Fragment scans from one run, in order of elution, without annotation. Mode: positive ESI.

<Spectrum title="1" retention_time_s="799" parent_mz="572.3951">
<mz>572.3919 202.1230 248.1272 400.2448 288.1185 460.2634 175.1113 401.2510 461.2708 317.1635 266.1398 512.3705 221.1133 220.1362 348.1436 203.1304 249.1326 569.4329</mz>
<rel>100.0 16.1 13.7 12.6 9.3 6.8 6.6 5.2 4.1 3.9 3.9 3.7 3.5 3.5 3.3 3.2 3.1 2.9</rel>
</Spectrum>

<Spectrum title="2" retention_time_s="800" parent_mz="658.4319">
<mz>658.4277 226.9647 150.1266 292.1519 274.1434 656.5339 539.3798 656.4382 314.1324 486.2935 258.1612 656.6030 486.2745 598.4023 383.2683 634.4201 177.1436 334.1422</mz>
<rel>100.0 23.4 21.9 19.6 18.3 18.3 16.8 16.5 15.9 15.6 13.6 13.6 12.9 12.1 12.0 12.0 11.8 11.8</rel>
</Spectrum>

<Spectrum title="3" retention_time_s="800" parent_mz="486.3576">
<mz>486.3549 262.1004 374.2267 484.4897 375.2348 447.3251 445.3035 216.9235 421.9071 266.1360 246.1280 445.3532 135.1025 197.9809 230.1208 317.3265 150.9284 442.2549</mz>
<rel>100.0 4.9 4.9 3.6 2.8 2.4 2.4 2.3 2.0 1.9 1.8 1.8 1.7 1.6 1.6 1.6 1.5 1.5</rel>
</Spectrum>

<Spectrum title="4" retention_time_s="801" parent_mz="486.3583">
<mz>486.3549 374.2271 483.3529 262.1029 432.0523 173.0763 206.1021 447.3240 375.2313 379.2659 280.1168 282.8849 376.2432 282.9551 287.9821 244.0935 421.3433 263.1112</mz>
<rel>100.0 7.0 2.2 1.8 1.6 1.6 1.4 1.3 1.3 1.3 1.2 1.2 1.2 1.2 1.2 1.2 1.2 1.1</rel>
</Spectrum>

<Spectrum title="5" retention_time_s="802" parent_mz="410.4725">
<mz>410.4723 367.2355 164.1369 223.1998 340.2379 343.2722 158.1922 264.2661 147.1166 301.1524 186.2233 218.9211 169.9888 288.0327 293.7112 370.3341 107.9719 372.1718</mz>
<rel>100.0 12.3 11.3 10.8 10.3 10.3 9.8 9.4 9.3 9.3 9.1 9.1 8.9 8.9 8.7 8.7 8.4 8.4</rel>
</Spectrum>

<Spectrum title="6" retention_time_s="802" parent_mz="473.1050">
<mz>473.1015 471.1029 172.1154 116.0522 471.3219 270.9761 288.0277 336.9227 471.2452 200.9491 128.1411 204.0956 217.1961 427.3946 118.0463 470.3914 136.0086 182.1933</mz>
<rel>100.0 85.8 32.5 26.9 9.6 8.7 7.7 7.7 7.5 7.3 6.9 6.1 5.9 5.9 5.7 5.2 5.1 5.0</rel>
</Spectrum>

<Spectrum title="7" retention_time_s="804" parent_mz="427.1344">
<mz>128.1441 172.1136 116.0517 226.9546 204.0915 173.1220 222.0388 129.1450 301.0038 318.0110 218.0710 194.9710 141.1414 364.1908 166.0282 240.0435 287.0305 285.2631</mz>
<rel>100.0 36.7 19.7 14.4 12.6 11.8 10.4 10.3 9.2 8.7 7.9 7.7 6.8 6.8 6.7 6.7 6.7 6.4</rel>
</Spectrum>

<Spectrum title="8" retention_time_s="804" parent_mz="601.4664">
<mz>601.4622 236.0601 557.2490 599.5646 599.4770 546.3518 566.8647 444.1279 328.2965 90.9822 116.0546 599.4144 174.0791 247.0376 135.0004 442.1415 566.7983 463.3690</mz>
<rel>100.0 9.0 5.5 5.3 4.7 4.4 4.2 4.0 4.0 3.7 3.7 3.7 3.5 3.5 3.4 3.4 3.4 3.4</rel>
</Spectrum>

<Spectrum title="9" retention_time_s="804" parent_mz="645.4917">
<mz>645.4903 150.1289 643.6006 148.1153 471.1167 271.1399 173.0813 205.0484 286.0367 218.9270 281.1476 597.2698 631.6914 442.1756 577.3752 113.1296 235.1389 472.1237</mz>
<rel>100.0 44.7 14.3 14.1 13.9 13.7 13.2 13.0 12.8 12.2 12.2 12.2 12.2 11.8 11.8 11.6 11.6 11.6</rel>
</Spectrum>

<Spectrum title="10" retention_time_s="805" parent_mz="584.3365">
<mz>282.2774 538.5234 300.2845 582.3976 150.1277 311.9398 541.4401 341.2557 363.2428 283.2868 581.6017 156.1408 172.1156 135.0055 455.1813 133.1022 581.4570 430.9122</mz>
<rel>100.0 48.3 44.7 36.8 31.1 30.4 27.8 27.5 26.6 23.0 23.0 21.5 21.3 20.1 18.4 17.0 16.5 16.0</rel>
</Spectrum>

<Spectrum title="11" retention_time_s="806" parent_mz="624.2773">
<mz>622.0286 331.9492 477.9873 540.0026 289.9435 329.9647 622.1426 291.9370 560.4923 558.0167 455.9972 333.9424 413.9735 475.9956 415.9773 226.9498 351.9586 414.9421</mz>
<rel>100.0 12.9 12.5 11.2 6.5 6.1 5.5 5.4 5.0 4.9 4.7 4.6 4.6 4.5 4.4 4.3 4.2 4.1</rel>
</Spectrum>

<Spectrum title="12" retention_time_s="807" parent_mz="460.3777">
<mz>460.3730 458.3886 126.0036 191.0835 418.3952 158.9641 167.0360 373.2286 418.3179 419.3361 457.2932 168.8930 344.7869 418.1551 226.9470 146.0637 421.3007 213.1704</mz>
<rel>100.0 10.1 9.0 9.0 8.8 8.5 8.5 8.2 8.2 8.2 7.8 7.6 7.6 7.0 6.9 6.8 6.8 6.6</rel>
</Spectrum>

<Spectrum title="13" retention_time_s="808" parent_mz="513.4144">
<mz>513.4110 510.5687 256.2650 511.5844 243.9462 283.2575 475.3188 473.1015 471.1131 105.0655 510.3102 345.2561 238.1847 169.0947 307.8931 466.4919 200.1458 242.9320</mz>
<rel>100.0 6.6 5.8 4.9 4.1 3.6 3.5 3.4 3.1 3.0 3.0 2.9 2.7 2.7 2.7 2.7 2.6 2.6</rel>
</Spectrum>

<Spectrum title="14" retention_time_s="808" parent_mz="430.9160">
<mz>226.9518 429.3760 158.9663 429.2873 97.1073 428.2852 387.2568 428.3587 319.2368 237.2335 227.9523 389.0408 216.9234 411.3578 412.3959 365.2892 389.1311 268.2539</mz>
<rel>100.0 41.7 23.2 15.8 13.6 13.1 12.5 11.9 11.5 11.1 10.9 10.7 10.5 10.3 10.1 9.9 9.7 9.4</rel>
</Spectrum>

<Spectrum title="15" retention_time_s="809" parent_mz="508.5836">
<mz>508.5818 464.3571 506.5614 465.3437 149.1366 172.1116 285.3264 257.3112 372.9476 506.4712 465.3811 505.3544 158.9565 256.3010 174.1315 235.2390 306.8915 283.2798</mz>
<rel>100.0 5.0 4.9 3.5 3.2 3.2 3.1 2.9 2.9 2.8 2.6 2.6 2.5 2.4 2.4 2.4 2.4 2.3</rel>
</Spectrum>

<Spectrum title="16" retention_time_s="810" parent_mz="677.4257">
<mz>677.4238 150.1297 297.0959 617.3943 205.0872 200.9518 489.3148 674.4644 239.0864 468.1104 193.0830 279.1581 671.2932 675.4625 463.3687 111.1149 366.0654 618.4064</mz>
<rel>100.0 43.0 40.3 34.3 28.1 27.0 27.0 27.0 25.3 24.8 23.4 22.9 20.7 20.2 19.9 19.3 19.3 19.3</rel>
</Spectrum>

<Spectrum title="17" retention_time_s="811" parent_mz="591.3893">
<mz>591.3829 150.1268 173.0771 589.4473 589.5615 200.9518 589.4056 531.3535 479.2502 391.6988 135.1095 536.3314 218.1120 273.2576 285.1347 193.0475 119.0864 425.1837</mz>
<rel>100.0 32.3 30.7 14.0 12.1 9.4 9.4 7.5 7.5 6.3 6.2 6.2 5.7 5.7 5.6 5.5 5.4 5.4</rel>
</Spectrum>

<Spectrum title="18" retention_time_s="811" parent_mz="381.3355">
<mz>381.3322 176.0486 366.3715 379.3113 338.9652 158.9653 379.1943 107.9636 243.1770 226.9507 243.9401 340.3578 338.1523 175.9493 367.3554 162.9966 213.0743 254.9925</mz>
<rel>100.0 8.6 8.3 7.6 6.2 5.9 5.3 5.2 5.2 5.0 5.0 4.3 4.0 3.9 3.8 3.7 3.7 3.7</rel>
</Spectrum>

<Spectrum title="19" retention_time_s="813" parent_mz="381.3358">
<mz>381.3318 379.2914 201.1212 243.9412 269.8666 158.9632 167.9967 362.3360 159.1223 226.9426 188.1266 379.1674 340.3636 150.1349 129.9888 379.3823 379.3280 379.2243</mz>
<rel>100.0 17.5 12.8 11.8 11.8 11.6 10.7 10.7 10.2 10.0 9.8 9.6 9.4 9.3 9.1 9.1 8.7 8.2</rel>
</Spectrum>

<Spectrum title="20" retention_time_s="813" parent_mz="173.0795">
<mz>173.0775 118.0658 160.0979 171.0960 130.0614 135.1024 158.0954 128.0492 156.0743 171.1298</mz>
<rel>100.0 10.6 8.5 8.0 7.6 7.6 7.2 4.6 4.6 4.6</rel>
</Spectrum>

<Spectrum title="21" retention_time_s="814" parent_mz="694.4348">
<mz>424.1382 692.4470 694.4303 691.4423 425.1486 251.0863 426.1358 233.0813 427.1370 177.0919 205.0857 396.1447 422.8809 226.9529 430.9114 691.7776 158.9617 124.0542</mz>
<rel>100.0 58.5 55.4 51.1 32.1 21.7 21.7 19.1 13.8 12.3 12.1 11.3 10.9 10.5 9.9 9.3 8.7 8.4</rel>
</Spectrum>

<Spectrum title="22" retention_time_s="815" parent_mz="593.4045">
<mz>173.0777 591.3806 593.4038 590.4388 193.0500 213.0737 195.0720 481.2748 405.2135 591.4600 150.1271 139.0755 340.3519 480.2650 252.9724 479.2660 555.4186 136.1154</mz>
<rel>100.0 80.8 74.9 18.2 16.7 15.9 15.8 14.1 13.5 12.0 11.8 10.5 10.5 10.2 9.9 9.7 9.7 9.5</rel>
</Spectrum>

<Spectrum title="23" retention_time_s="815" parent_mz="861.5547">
<mz>441.2968 442.2990 527.2977 415.1715 443.3021 315.1556 471.2401 750.4295 416.1711 693.3669 859.5684 861.5540 529.3033 471.1042 675.3512 637.3076 858.5370 731.4196</mz>
<rel>100.0 41.7 12.3 9.5 6.4 6.1 5.9 4.7 4.4 4.2 3.8 3.7 3.7 3.6 3.6 3.3 3.2 3.1</rel>
</Spectrum>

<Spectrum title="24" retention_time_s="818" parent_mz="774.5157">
<mz>774.5123 260.1671 772.5557 771.5070 772.0371 714.4834 772.5056 655.4962 310.8196 430.2137 772.2811 200.1657 528.3149 252.0963 443.8849 243.1401 772.0034 517.2802</mz>
<rel>100.0 29.8 23.5 18.0 18.0 16.3 16.1 15.9 14.9 14.3 14.3 13.9 13.7 13.3 13.1 12.9 12.7 12.5</rel>
</Spectrum>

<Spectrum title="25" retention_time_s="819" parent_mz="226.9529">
<mz>158.9696 95.0900 201.1495 211.1210 167.1424 169.1181 210.1130 213.1500 167.1723 184.0976 198.1127 142.1552 184.2061 199.1055 209.1045 145.9603 97.0955 185.0980</mz>
<rel>100.0 75.3 72.8 70.3 69.1 67.9 67.9 66.7 64.2 64.2 64.2 62.9 62.9 59.2 59.2 56.8 55.6 55.6</rel>
</Spectrum>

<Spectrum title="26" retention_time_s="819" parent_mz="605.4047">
<mz>605.4008 225.0784 493.2760 197.0814 602.5621 150.1263 200.9507 603.4318 494.2830 603.5723 179.0717 151.0759 207.0650 381.1450 336.9249 321.1261 603.3653 433.2645</mz>
<rel>100.0 15.0 12.5 10.2 8.9 8.7 7.4 6.9 6.9 6.3 6.2 6.1 5.7 5.5 5.2 5.1 4.9 4.9</rel>
</Spectrum>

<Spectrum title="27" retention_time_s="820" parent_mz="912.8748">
<mz>494.5636 495.5674 496.5758 908.8351 270.9696 191.0780 304.9738 336.9277 442.2994 226.9487 308.8928 442.0586 150.1259 441.2890 151.1315 216.9269 333.1465 471.1385</mz>
<rel>100.0 48.2 17.3 9.9 9.3 9.0 8.1 8.0 8.0 7.9 7.6 7.6 7.5 7.5 7.3 7.3 6.9 6.9</rel>
</Spectrum>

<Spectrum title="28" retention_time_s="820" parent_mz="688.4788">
<mz>688.4742 251.0912 686.4469 628.4534 205.0848 252.0898 233.0821 631.4142 308.1444 516.3240 269.1042 187.0730 262.1434 519.2719 576.3549 549.4869 150.1265 404.2075</mz>
<rel>100.0 34.7 32.8 25.2 14.3 14.3 14.0 13.2 13.0 11.8 11.7 11.6 11.1 10.5 10.4 10.3 9.9 9.7</rel>
</Spectrum>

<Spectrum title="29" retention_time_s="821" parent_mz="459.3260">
<mz>459.3239 457.3133 226.9498 330.1887 417.3074 206.1221 456.4590 255.9213 270.2165 296.9980 184.9788 442.3303 318.0076 324.7685 393.2065 457.3753 418.2850 456.3698</mz>
<rel>100.0 51.5 35.3 27.8 27.4 26.1 26.1 23.2 22.8 21.2 20.8 20.8 19.9 19.5 19.5 19.5 19.1 19.1</rel>
</Spectrum>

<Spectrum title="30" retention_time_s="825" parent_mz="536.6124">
<mz>536.6152 264.2699 520.5103 282.2805 521.4990 534.5822 265.2743 270.3082 252.2671 534.4973 533.5001 499.2731 502.5008 393.2287 498.3726 265.9617 490.4207 150.1308</mz>
<rel>100.0 76.9 64.8 41.8 27.5 25.6 20.2 17.6 16.9 15.6 15.5 15.3 15.3 14.3 13.4 12.9 12.7 10.3</rel>
</Spectrum>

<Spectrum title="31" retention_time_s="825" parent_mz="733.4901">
<mz>733.4847 449.2130 135.0031 561.3335 150.1258 312.3174 673.4443 589.5492 362.9348 268.9683 151.1330 313.1885 730.7174 665.2999 355.2602 509.2255 514.4547 583.8828</mz>
<rel>100.0 34.5 27.2 25.8 24.6 23.8 23.8 21.7 21.2 19.7 19.4 19.1 19.1 18.6 18.0 18.0 17.4 17.4</rel>
</Spectrum>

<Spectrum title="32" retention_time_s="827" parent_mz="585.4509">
<mz>583.4888 585.4423 150.1255 310.3125 311.9279 582.4258 226.9518 519.3662 407.3034 144.9474 452.8354 583.4024 158.9726 265.9545 137.1123 388.3229 244.9962 133.0632</mz>
<rel>100.0 66.0 33.8 27.2 24.4 24.4 21.7 21.0 19.2 16.9 16.2 15.1 14.6 14.6 14.4 14.4 13.9 13.7</rel>
</Spectrum>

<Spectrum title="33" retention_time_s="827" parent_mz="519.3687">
<mz>519.3661 270.3159 407.2380 282.2777 477.3300 295.1137 283.2799 517.4472 184.8904 408.2437 226.9516 475.4000 217.0495 135.0795 385.2856 297.2932 388.8526 452.3612</mz>
<rel>100.0 4.5 3.6 3.3 3.1 2.3 2.0 1.5 1.3 1.1 1.0 1.0 0.9 0.8 0.8 0.8 0.8 0.8</rel>
</Spectrum>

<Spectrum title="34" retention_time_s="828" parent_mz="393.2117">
<mz>393.2090 158.9628 226.9518 371.0134 391.2817 149.0226 258.9486 391.1872 127.0782 378.3713 212.1545 353.1703 249.2604 306.3048 375.3038</mz>
<rel>100.0 29.9 20.0 14.7 10.1 9.9 9.9 9.5 9.3 9.3 9.1 9.1 8.5 8.3 7.5</rel>
</Spectrum>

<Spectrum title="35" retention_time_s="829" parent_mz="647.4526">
<mz>647.4480 535.3184 150.1264 536.3293 423.1961 645.4694 172.1147 185.0735 644.6030 587.4410 318.0146 643.4578 405.2092 270.2132 312.1962 348.0647 373.2821 129.9864</mz>
<rel>100.0 21.9 13.3 12.5 8.5 8.5 7.7 5.4 5.2 5.1 4.7 4.6 4.5 4.4 4.4 4.2 4.1 4.1</rel>
</Spectrum>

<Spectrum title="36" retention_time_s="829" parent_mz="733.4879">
<mz>733.4847 150.1280 233.0768 561.3515 731.5309 730.3917 673.4605 279.0891 196.0311 235.1017 730.7146 228.2258 247.1657 445.1801 226.9529 327.2407 261.1211 713.4916</mz>
<rel>100.0 29.7 18.5 18.3 16.9 16.3 14.8 13.6 13.4 12.8 12.8 12.6 12.6 12.6 12.4 12.4 12.2 12.2</rel>
</Spectrum>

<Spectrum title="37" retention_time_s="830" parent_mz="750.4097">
<mz>709.3798 711.3784 710.3851 712.3781 158.9652 747.5423 750.4118 747.8470 447.9104 226.9557 709.2717 713.3929 693.3495 748.8602 362.9232 695.3404 335.1580 200.9659</mz>
<rel>100.0 55.0 39.7 17.1 10.8 9.2 9.1 8.2 8.0 7.7 7.0 6.6 6.5 6.5 6.3 6.1 5.9 5.8</rel>
</Spectrum>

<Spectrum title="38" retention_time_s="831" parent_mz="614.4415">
<mz>614.4383 502.3138 282.2790 503.3130 612.5355 567.5558 283.2849 372.1705 611.4523 390.1910 173.0802 612.4150 300.3087 447.9613 150.1320 135.0055 585.4661 137.1063</mz>
<rel>100.0 25.3 14.1 10.1 7.5 7.0 6.5 4.9 4.8 4.8 4.3 3.9 3.7 3.2 3.1 3.0 3.0 2.9</rel>
</Spectrum>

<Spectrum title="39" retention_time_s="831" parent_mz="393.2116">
<mz>393.2091 167.9936 226.9498 158.9631 255.9310 391.2304 169.9836 364.2213 351.2691 90.9785 150.1276 129.9898 222.8996 175.0257 391.3879 188.0607 390.3374 259.1312</mz>
<rel>100.0 14.4 13.8 12.4 9.8 9.6 8.3 8.0 7.9 7.7 7.7 7.4 7.4 6.6 6.4 5.7 5.5 5.2</rel>
</Spectrum>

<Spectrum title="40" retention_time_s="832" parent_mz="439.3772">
<mz>439.3749 437.2375 437.3513 216.9247 437.4948 132.1007 217.1727 279.9904 410.3698 223.2177 107.9657 301.2526 395.3312 151.1511 327.3274 372.0607 217.1991 235.1782</mz>
<rel>100.0 61.6 22.1 19.6 18.8 15.2 15.0 14.6 14.3 13.9 12.6 12.1 11.7 11.5 11.3 11.3 10.8 10.4</rel>
</Spectrum>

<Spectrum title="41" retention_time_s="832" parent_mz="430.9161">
<mz>226.9517 158.9650 132.0847 177.1967 227.9585 90.9747 195.9616 322.1773 318.8602 265.9578 362.9236 150.1276 429.3141 257.9153 403.3048 228.9541 342.0172 319.3081</mz>
<rel>100.0 14.2 11.2 10.6 9.8 9.1 9.1 8.9 8.6 8.4 8.4 7.9 7.9 7.4 7.4 7.2 7.0 6.9</rel>
</Spectrum>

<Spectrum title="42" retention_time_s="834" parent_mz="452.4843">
<mz>452.4826 228.2346 409.3501 90.9727 282.2793 175.1520 200.1970 450.2807 380.2626 229.2371 413.2692 383.2957 412.9982 256.2609 257.2603 130.1181 297.2930 216.9262</mz>
<rel>100.0 7.3 4.1 4.0 3.9 3.8 3.8 3.8 3.6 3.6 3.5 3.4 3.4 3.3 3.3 3.1 3.1 3.0</rel>
</Spectrum>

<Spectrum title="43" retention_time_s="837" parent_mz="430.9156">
<mz>226.9517 429.3061 219.1687 393.3277 429.3334 177.0670 158.9643 172.1128 227.9525 362.9275 113.9291 348.9196 245.0991 373.1903 229.2645 363.0716 228.9542 158.0948</mz>
<rel>100.0 17.3 13.1 12.9 12.7 12.0 11.8 11.6 11.6 11.0 10.8 10.5 9.9 9.9 9.7 9.7 9.3 8.9</rel>
</Spectrum>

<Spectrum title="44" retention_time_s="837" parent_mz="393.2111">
<mz>393.2121 391.1940 158.9646 226.9513 304.8002 323.2718 134.0970 343.9966 391.3684 255.9375 391.2858 90.9785 324.9697 198.8642 189.1599 355.2680 217.1112 282.0623</mz>
<rel>100.0 16.0 15.5 11.5 8.9 8.8 8.1 8.0 7.8 7.7 7.3 6.9 6.7 6.5 6.4 6.2 5.1 3.8</rel>
</Spectrum>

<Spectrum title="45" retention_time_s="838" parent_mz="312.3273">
<mz>312.3240 268.2965 175.0337 272.9652 310.3075 175.9574 309.1483 107.9700 150.1277 249.0437 310.1230 280.1203 239.2519 249.1443 297.1458 142.1007</mz>
<rel>100.0 12.9 12.2 8.2 7.7 7.6 6.8 6.5 6.5 6.4 6.2 5.9 5.7 5.1 5.1 3.9</rel>
</Spectrum>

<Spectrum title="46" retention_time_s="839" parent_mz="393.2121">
<mz>393.2084 158.9654 226.9512 324.8944 184.8815 257.0403 322.0417 173.0828 107.9660 197.9727 391.3055 130.9914 132.9806 216.9294 231.2122 391.0417 367.2854 337.2895</mz>
<rel>100.0 11.7 11.3 10.7 9.8 9.6 9.4 9.3 9.1 8.9 8.5 8.0 7.8 7.8 7.8 7.8 7.6 7.0</rel>
</Spectrum>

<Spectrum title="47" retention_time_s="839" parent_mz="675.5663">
<mz>675.5630 366.2644 200.9514 150.1249 116.0526 226.9509 367.2625 404.9188 538.1079 134.9991 474.9347 270.9861 588.5413 307.1570 151.1315 672.6523 172.1050 505.3325</mz>
<rel>100.0 24.8 22.9 20.2 17.9 17.8 14.7 14.0 12.2 12.1 11.9 11.7 11.2 11.0 10.7 10.7 10.5 10.5</rel>
</Spectrum>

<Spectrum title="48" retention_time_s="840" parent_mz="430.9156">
<mz>226.9523 429.3170 158.9656 363.9368 119.0866 227.1870 318.8852 228.9473 294.9380 147.1168 96.0922 227.9599 391.2189 404.2809 135.0033 137.1321 385.3562 362.9289</mz>
<rel>100.0 16.4 13.7 10.9 10.3 10.3 9.7 8.9 8.8 8.1 8.0 8.0 8.0 7.5 7.0 7.0 6.9 6.7</rel>
</Spectrum>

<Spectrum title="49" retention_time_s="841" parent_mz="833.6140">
<mz>833.6110 200.9505 226.9506 150.1284 217.1053 682.4315 831.6345 791.3176 829.5631 184.1382 766.8708 666.8260 767.0031 121.0273 768.9003 775.5424 157.1204 830.0624</mz>
<rel>100.0 36.5 36.2 31.7 26.6 21.8 21.8 19.6 19.6 19.2 19.2 18.9 18.9 18.6 18.6 18.6 18.3 18.3</rel>
</Spectrum>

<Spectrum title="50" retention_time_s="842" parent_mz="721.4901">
<mz>719.4689 721.4845 719.8212 588.5291 718.8060 226.9511 265.0682 249.0781 679.5952 589.5394 265.9641 150.1246 420.8860 309.2811 177.0880 486.2867 179.9919 337.9402</mz>
<rel>100.0 87.1 68.2 58.3 57.1 33.3 29.6 28.1 27.1 26.2 23.8 21.3 21.0 19.8 19.4 19.4 19.1 18.8</rel>
</Spectrum>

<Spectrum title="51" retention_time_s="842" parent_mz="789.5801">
<mz>789.5859 226.9476 150.1269 786.7894 217.1071 709.3814 200.1684 746.6086 158.9669 724.1314 148.9326 241.9250 323.2032 505.8557 172.1153 244.9730 721.4294 323.1495</mz>
<rel>100.0 41.3 25.7 24.3 21.1 18.3 12.0 11.9 11.1 11.1 10.9 10.9 10.9 10.7 10.6 10.4 10.4 10.2</rel>
</Spectrum>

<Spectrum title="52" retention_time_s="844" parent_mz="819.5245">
<mz>819.5261 259.0958 816.5591 323.1079 305.1015 760.5079 817.5645 699.4850 587.3517 265.1028 492.5396 759.5005 332.2207 493.5373 184.0721 199.0746 281.1103 227.9536</mz>
<rel>100.0 39.2 34.0 26.6 24.5 22.2 20.3 18.1 17.9 17.3 16.5 15.6 15.4 15.4 15.2 13.9 13.7 13.5</rel>
</Spectrum>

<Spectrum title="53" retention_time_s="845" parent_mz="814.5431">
<mz>150.1270 814.5375 151.1277 135.1041 236.1833 795.7515 362.9386 336.9263 776.5540 731.8423 492.5436 136.1131 498.8838 260.9315 379.0955 417.1828 244.1651 420.8697</mz>
<rel>100.0 57.0 27.5 20.9 15.9 15.9 14.7 14.3 14.3 14.1 13.4 13.0 13.0 12.8 12.8 12.2 12.0 11.8</rel>
</Spectrum>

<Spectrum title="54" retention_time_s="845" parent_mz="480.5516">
<mz>480.5489 478.4399 241.2321 478.3295 139.1389 216.9178 172.1153 477.3417 243.2564 434.3546 441.1342 245.2173 335.9419 462.3843 440.1399 217.0962 260.9379 165.0970</mz>
<rel>100.0 31.9 22.3 17.0 13.7 13.7 13.1 12.9 12.3 12.3 12.1 11.0 11.0 10.8 10.2 10.0 10.0 9.8</rel>
</Spectrum>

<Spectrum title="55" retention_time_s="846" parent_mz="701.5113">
<mz>701.5073 226.9527 320.1869 150.1305 633.4435 375.1949 430.9104 590.3809 172.1160 459.3172 699.2740 488.3008 589.3849 699.6609 545.3799 698.4197 147.0876 432.2404</mz>
<rel>100.0 34.8 33.4 27.8 22.7 22.1 19.9 16.1 15.6 15.2 13.9 13.2 12.9 12.9 12.4 11.7 11.2 10.9</rel>
</Spectrum>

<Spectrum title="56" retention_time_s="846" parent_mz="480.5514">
<mz>478.4822 477.4211 443.3281 318.0055 478.4126 172.1153 238.1570 209.1792 123.1183 282.9551 140.1407 249.1786 326.2982 258.2828 134.9985 371.1704 125.0225 194.0217</mz>
<rel>100.0 61.0 52.7 50.0 48.6 46.6 43.8 43.2 41.1 40.4 39.1 39.1 38.4 37.7 37.0 37.0 35.6 35.0</rel>
</Spectrum>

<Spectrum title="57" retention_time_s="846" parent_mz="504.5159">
<mz>504.5125 461.3372 463.3552 502.4424 464.3491 465.3617 227.0908 260.0802 462.3375 172.1164 111.1213 464.3729 502.3650 184.8876 283.2665 213.1818 191.0889 196.0897</mz>
<rel>100.0 64.6 47.5 43.1 39.1 36.7 26.6 26.6 26.6 25.2 24.9 24.9 24.9 22.9 21.2 20.5 20.2 20.2</rel>
</Spectrum>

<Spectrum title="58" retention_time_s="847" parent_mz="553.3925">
<mz>551.6263 553.3856 550.6260 313.1775 282.3152 296.3297 551.4709 298.3414 550.5177 515.4257 209.1073 352.9003 158.9717 226.9529 483.3507 513.4052 172.1153 299.3553</mz>
<rel>100.0 88.4 74.0 26.3 23.1 20.8 18.2 16.4 15.7 14.6 12.5 12.5 12.1 11.4 11.2 10.9 10.7 10.7</rel>
</Spectrum>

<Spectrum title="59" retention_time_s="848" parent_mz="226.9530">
<mz>158.9686 185.1129 105.0676 208.1659 124.0765 197.1084 128.1056 161.9718 127.0424 167.1773 211.1355 225.1427 165.1662 185.1929 159.9670 184.2063 209.1880 90.9728</mz>
<rel>100.0 78.6 76.2 76.2 72.6 69.1 67.9 67.9 66.7 65.5 61.9 61.9 56.0 53.6 50.0 48.8 48.8 45.3</rel>
</Spectrum>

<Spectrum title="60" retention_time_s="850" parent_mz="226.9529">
<mz>184.0976 158.9630 225.1395 211.1253 129.1416 147.0926 97.1034 185.1008 197.1111 208.1701 184.2045 167.1749 210.1130</mz>
<rel>100.0 98.0 73.7 71.7 70.7 64.7 63.7 58.6 58.6 53.5 49.5 35.4 31.3</rel>
</Spectrum>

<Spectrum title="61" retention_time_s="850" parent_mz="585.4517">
<mz>585.4492 150.1264 243.9371 543.4533 583.5995 583.5077 217.1141 285.1960 116.0611 529.3906 252.9692 582.4409 430.9116 185.1143 544.4337 151.1309 172.1102 259.2018</mz>
<rel>100.0 23.9 10.9 10.4 10.0 9.9 8.7 8.1 7.9 7.9 7.7 7.7 7.6 7.5 7.3 7.1 7.1 7.1</rel>
</Spectrum>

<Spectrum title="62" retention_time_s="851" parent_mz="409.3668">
<mz>409.3634 135.0056 407.3420 140.1401 365.9210 407.1708 210.1216 163.1135 406.7252 395.3865 175.9563 145.1008 149.1343 274.1764 338.3318 393.3511 220.1685 382.1161</mz>
<rel>100.0 11.4 10.7 6.7 6.7 6.7 6.3 6.2 6.2 6.1 5.8 5.4 5.0 5.0 5.0 5.0 4.8 4.8</rel>
</Spectrum>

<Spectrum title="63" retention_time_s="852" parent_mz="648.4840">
<mz>648.4802 150.1284 190.1224 645.5109 646.5714 151.1339 378.2217 286.1418 217.1031 280.2567 332.1482 645.4469 646.4318 248.0835 646.6202 299.2489 287.1486 352.2956</mz>
<rel>100.0 41.5 27.5 27.1 22.7 20.4 20.0 19.2 18.8 17.7 17.3 17.3 16.3 15.6 14.8 13.3 12.7 12.7</rel>
</Spectrum>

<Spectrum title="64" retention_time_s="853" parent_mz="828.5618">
<mz>828.5581 217.1037 226.9460 768.5324 200.9547 356.1460 333.1520 556.8512 150.1263 332.1465 365.1485 786.9058 295.1112 656.4556 770.5541 825.5714 283.1460 325.2063</mz>
<rel>100.0 50.7 21.6 19.3 17.2 16.6 15.7 15.0 14.2 13.9 11.6 10.9 10.6 10.1 9.5 9.5 9.4 9.2</rel>
</Spectrum>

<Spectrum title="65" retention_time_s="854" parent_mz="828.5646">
<mz>828.5596 217.1022 374.1592 769.5332 218.1125 768.5234 657.4167 770.5473 771.5581 226.9511 656.4597 656.4059 718.4560 334.1681 826.7171 543.4858 333.1502 622.8942</mz>
<rel>100.0 54.1 29.7 26.9 19.2 17.5 16.7 16.4 16.2 15.9 15.9 14.2 13.7 13.4 13.4 12.7 11.9 11.5</rel>
</Spectrum>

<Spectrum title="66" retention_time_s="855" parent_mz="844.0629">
<mz>217.1046 805.5857 150.1278 218.1072 226.9530 803.5945 520.5875 234.0382 152.1388 582.4925 619.5262 842.5391 311.9259 394.8606 471.0970 824.4869 840.4845 371.1056</mz>
<rel>100.0 40.5 30.4 27.0 26.5 22.0 19.3 18.2 17.5 16.7 16.4 16.4 16.1 14.6 14.3 14.0 14.0 13.8</rel>
</Spectrum>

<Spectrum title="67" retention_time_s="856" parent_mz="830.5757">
<mz>830.5737 828.5561 770.5490 217.1057 828.7334 374.1598 334.1638 302.1832 295.1189 284.1646 277.1088 226.9523 306.1765 332.1505 771.5590 774.5502 656.3999 547.3532</mz>
<rel>100.0 99.2 31.8 24.6 24.6 23.8 22.2 22.0 20.6 19.6 18.9 17.7 17.7 17.5 17.5 16.7 15.3 14.9</rel>
</Spectrum>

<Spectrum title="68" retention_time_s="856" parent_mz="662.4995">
<mz>662.4955 550.3651 150.1278 660.6020 420.3088 660.5544 226.9502 660.4894 438.2405 466.2960 242.0677 421.3057 660.4504 660.6360 109.1020 158.9669 173.0777 203.1219</mz>
<rel>100.0 43.7 39.0 30.5 23.2 20.1 19.3 19.3 17.5 15.7 14.6 14.4 13.8 13.4 12.6 12.4 12.4 12.4</rel>
</Spectrum>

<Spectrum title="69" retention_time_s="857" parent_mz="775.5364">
<mz>775.5316 150.1289 420.8863 664.4089 509.5916 552.2620 336.9178 450.0954 691.9786 772.8535 494.5627 563.5106 605.4008 404.9092 218.1035 502.9642 256.2719 299.1251</mz>
<rel>100.0 84.3 21.0 17.6 16.6 16.6 16.4 15.9 15.9 15.7 15.4 15.2 14.2 13.7 13.5 13.5 13.3 13.3</rel>
</Spectrum>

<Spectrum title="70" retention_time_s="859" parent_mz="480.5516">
<mz>480.5503 320.0018 478.5303 477.2705 217.1843 165.1430 463.5018 277.0773 477.3950 217.1022 229.2703 136.1177 226.9492 156.1040 230.2477 307.0904 254.2907 478.4908</mz>
<rel>100.0 8.3 6.9 6.1 5.7 5.5 5.1 5.0 5.0 4.9 4.9 4.8 4.8 4.7 4.7 4.7 4.6 4.6</rel>
</Spectrum>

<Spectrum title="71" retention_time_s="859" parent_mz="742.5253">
<mz>742.5168 535.2889 150.1267 308.1454 244.1339 226.9550 518.2657 684.5217 632.4135 463.2343 537.3015 288.1206 740.6855 351.2840 630.3986 739.6771 500.2671 502.2989</mz>
<rel>100.0 25.6 22.7 18.7 18.4 16.7 16.3 14.3 13.5 12.2 12.2 12.0 12.0 11.6 11.6 11.3 10.5 10.5</rel>
</Spectrum>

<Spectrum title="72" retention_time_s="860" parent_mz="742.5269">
<mz>742.5190 536.2911 308.1464 630.3898 535.2850 226.9510 135.0007 537.2892 251.0917 632.4080 244.1275 631.3840 684.5196 150.1262 685.5153 633.4543 200.9568 540.8931</mz>
<rel>100.0 29.6 28.1 25.3 22.0 19.3 18.4 17.6 17.0 16.7 15.9 15.8 15.5 14.4 14.1 13.7 12.9 12.9</rel>
</Spectrum>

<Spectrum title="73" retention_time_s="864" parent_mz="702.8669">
<mz>226.9520 430.9124 362.9231 158.9619 286.1378 498.9085 254.2495 227.9494 420.8942 166.1317 699.5035 239.9603 264.1692 354.3157 457.1909 116.0547 569.9680 173.0745</mz>
<rel>100.0 87.2 37.2 25.9 24.6 22.3 17.9 17.7 17.4 16.9 16.7 16.4 16.4 16.4 16.4 15.9 15.9 15.6</rel>
</Spectrum>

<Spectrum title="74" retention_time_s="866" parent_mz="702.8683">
<mz>430.9134 226.9513 294.9398 591.3904 158.9674 498.8957 150.1251 151.1354 566.8945 395.2945 561.5231 228.9511 236.0549 325.1849 364.9322 698.9323 583.4983 339.2513</mz>
<rel>100.0 47.0 45.9 28.4 24.2 23.1 22.8 19.2 18.6 17.7 17.7 17.2 16.1 16.1 16.1 16.1 15.8 15.5</rel>
</Spectrum>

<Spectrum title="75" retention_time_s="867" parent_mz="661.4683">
<mz>661.4648 549.3367 225.0751 437.2148 377.1922 179.0707 150.1308 151.1307 551.3550 438.2188 601.4409 489.3110 659.5446 591.4908 324.8978 550.3394 177.0868 226.0891</mz>
<rel>100.0 24.7 20.5 12.5 12.2 9.7 9.2 8.7 7.1 6.2 5.1 4.3 4.0 4.0 3.5 3.5 3.4 3.4</rel>
</Spectrum>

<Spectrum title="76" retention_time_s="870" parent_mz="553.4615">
<mz>553.4590 550.6255 551.6290 550.5352 150.1287 511.3989 551.5366 282.3155 551.4265 298.3423 314.0139 283.3239 226.9532 296.3369 485.3618 352.8926 216.9277 518.8343</mz>
<rel>100.0 54.7 21.1 9.4 8.0 7.7 7.4 6.2 6.2 5.8 5.8 5.7 5.4 5.1 5.0 4.8 4.8 4.6</rel>
</Spectrum>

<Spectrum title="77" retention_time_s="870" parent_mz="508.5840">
<mz>508.5786 226.2145 254.2431 506.5599 470.3488 506.4639 338.3434 465.3725 506.3250 471.3766 469.3487 256.2652 270.3237 469.2903 129.9867 141.1582 352.3783 257.2990</mz>
<rel>100.0 7.5 6.3 6.0 5.9 5.8 5.7 5.2 5.0 4.7 4.0 3.9 3.7 3.6 3.6 3.6 3.5 3.4</rel>
</Spectrum>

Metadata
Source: Streptococcus pneumoniae
Acquired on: maXis
Material: biofilm extract
Dataset: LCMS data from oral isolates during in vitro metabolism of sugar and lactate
